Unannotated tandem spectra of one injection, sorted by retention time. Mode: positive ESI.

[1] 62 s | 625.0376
+++, 30-100%: [622.028]
++, 5-30%: [540.006	623.031]
+, 0-5%: [331.956	351.961	393.970	413.976	415.972	455.987	475.993	477.989	541.007	558.016]

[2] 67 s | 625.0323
+++, 30-100%: [622.029]
++, 5-30%: [540.005	623.032]
+, 0-5%: [331.954	393.971	413.976	415.972	455.988	475.993	477.989	541.009	558.017]

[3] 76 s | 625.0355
+++, 30-100%: [622.029]
++, 5-30%: [540.006	623.032]
+, 0-5%: [393.971	413.977	415.973	455.989	475.993	477.989	541.009	558.017]

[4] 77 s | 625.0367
+++, 30-100%: [622.029]
++, 5-30%: [540.005	623.032]
+, 0-5%: [331.954	393.971	413.976	415.974	455.986	475.993	477.989	541.009	558.016]

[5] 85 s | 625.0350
+++, 30-100%: [622.029]
++, 5-30%: [540.005	623.031]
+, 0-5%: [331.954	393.971	413.977	415.971	455.988	475.994	477.989	541.009	558.016]

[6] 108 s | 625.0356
+++, 30-100%: [622.029]
++, 5-30%: [540.006	623.032]
+, 0-5%: [331.955	393.970	413.977	415.972	455.987	475.994	477.990	541.009	558.016]

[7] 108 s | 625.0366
+++, 30-100%: [622.029]
++, 5-30%: [540.006	623.032]
+, 0-5%: [331.954	393.971	413.976	415.975	455.988	475.994	477.989	541.009	558.017]

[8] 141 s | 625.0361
+++, 30-100%: [622.028]
++, 5-30%: [540.006	623.032]
+, 0-5%: [393.971	413.976	415.973	455.986	475.993	477.989	541.007	558.017]

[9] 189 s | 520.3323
+++, 30-100%: [84.083	86.098	89.060	110.071	129.103	133.086]
++, 5-30%: [127.087]

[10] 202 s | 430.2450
+++, 30-100%: [216.123]
++, 5-30%: [99.043	115.040	123.119	129.102	159.066	217.126	384.200	430.241]
+, 0-5%: [81.070	102.093]

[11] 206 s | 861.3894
+++, 30-100%: [861.384]
++, 5-30%: [86.098	120.080	129.104	136.075	159.092	849.890]
+, 0-5%: [130.068	141.103	622.025	644.016	857.624]

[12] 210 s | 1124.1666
+++, 30-100%: [1124.164]
++, 5-30%: [204.087	1109.163	1109.505	1110.160	1110.503	1110.834	1112.491	1113.158	1118.153	1118.489	1118.840	1119.154]
+, 0-5%: [129.102	622.027	1109.831	1112.827	1119.500	1120.137	1122.003]

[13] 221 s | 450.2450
+++, 30-100%: [450.243]
++, 5-30%: [133.087	447.235	447.735	448.233]
+, 0-5%: [233.069	425.212]

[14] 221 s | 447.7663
+++, 30-100%: [89.064	133.087	177.114	233.073	240.112	277.100	425.221]

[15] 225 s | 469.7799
+++, 30-100%: [89.061	129.104	133.085	177.116	226.158	233.072]

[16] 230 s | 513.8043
+++, 30-100%: [84.083	89.060	129.105	133.086	136.072	144.076	166.094	177.115]

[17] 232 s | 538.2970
+++, 30-100%: [538.296]
++, 5-30%: [535.285]
+, 0-5%: [84.083	89.063	120.082	129.103	133.086	136.075	144.079	173.132	239.148	262.132	535.793	536.292]

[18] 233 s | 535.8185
+++, 30-100%: [84.081	86.096	110.072	129.102	133.088	136.081	177.112]

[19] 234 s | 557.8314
+++, 30-100%: [89.061	129.102	133.086	144.077	177.112]
++, 5-30%: [70.067	84.084	110.073	120.080	159.090	166.092	167.088	188.106	221.139]

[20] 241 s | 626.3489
+++, 30-100%: [623.032	624.034	626.349]
++, 5-30%: [129.103	541.009	622.030]
+, 0-5%: [84.082	86.098	89.062	110.071	120.080	133.089	136.075	144.076	177.112	351.958	394.972	414.980	456.992	475.998	476.997	477.991	478.992	540.007	542.011	559.020	623.340	623.845]

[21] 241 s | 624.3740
+++, 30-100%: [622.029]
++, 5-30%: [540.006]
+, 0-5%: [331.954	393.971	413.977	415.973	455.988	475.995	477.989	541.008	558.016]

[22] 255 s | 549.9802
+++, 30-100%: [89.061	133.087	144.078	166.089	177.111]
++, 5-30%: [73.030	80.055	87.046	102.069	124.081	129.104	134.089	137.064	146.095	152.060	155.099	174.076	178.116	188.105	210.118	218.095	221.135	232.131	481.268]

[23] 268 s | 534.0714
+++, 30-100%: [89.061	102.068	124.082	133.086	177.112]
++, 5-30%: [58.044	73.030	80.056	87.046	90.067	115.077	134.090	144.079	146.094	155.100	166.090	174.072	182.061	196.084	210.118	221.141	232.131	393.207	437.243	481.264	525.289	532.545]
+, 0-5%: [117.094]

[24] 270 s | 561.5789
+++, 30-100%: [89.061	102.069	124.081	133.086	144.078	177.112]
++, 5-30%: [58.045	73.031	80.057	87.045	122.065	129.104	131.062	134.089	137.065	138.033	146.094	152.059	155.099	166.091	168.107	174.075	188.102	196.088	221.138	393.210	437.235	525.287]

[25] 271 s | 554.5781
+++, 30-100%: [89.061	102.069	124.080	133.086]
++, 5-30%: [73.030	80.056	87.047	111.072	113.061	117.091	131.071	137.064	144.076	146.094	155.099	177.112	277.104]
+, 0-5%: [86.097	152.060	188.103	221.141	243.125	526.284]

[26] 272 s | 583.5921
+++, 30-100%: [89.061	124.082	133.086	144.078	177.113]
++, 5-30%: [73.032	80.055	87.046	102.069	120.082	129.103	131.068	136.076	137.064	146.096	155.099	166.090	168.107	174.075	188.105	190.123	210.119	221.138	393.211	437.237	525.292	558.018	569.313]

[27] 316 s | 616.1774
+++, 30-100%: [557.164	616.176]
++, 5-30%: [558.166	614.181]
+, 0-5%: [498.148	540.011	555.170	556.173	558.014	559.169]

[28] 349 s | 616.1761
+++, 30-100%: [540.006	557.166	616.176]
++, 5-30%: [289.942	309.955	393.971	413.978	415.970	455.989	457.985	475.996	477.987	558.018	558.167	613.337	614.180]

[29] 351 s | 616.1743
+++, 30-100%: [557.165	616.176]
++, 5-30%: [133.088	177.112	351.967	393.969	413.978	415.975	455.986	475.994	477.986	540.008	558.020	558.163]

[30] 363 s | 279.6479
+++, 30-100%: [104.108	112.992	125.001	136.931	154.941	162.948	180.958	184.074]
++, 5-30%: [71.074	86.099	98.983	118.923	130.030	131.003	139.033	149.013	150.040	166.063	172.954	185.079	192.958	198.969	210.968	216.980	228.981	240.028	240.100]
+, 0-5%: [163.020]

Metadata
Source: Homo sapiens
Instrument: impact
Sample: clinical group: inflammatory bowel disease; material: intestinal biopsy
Repository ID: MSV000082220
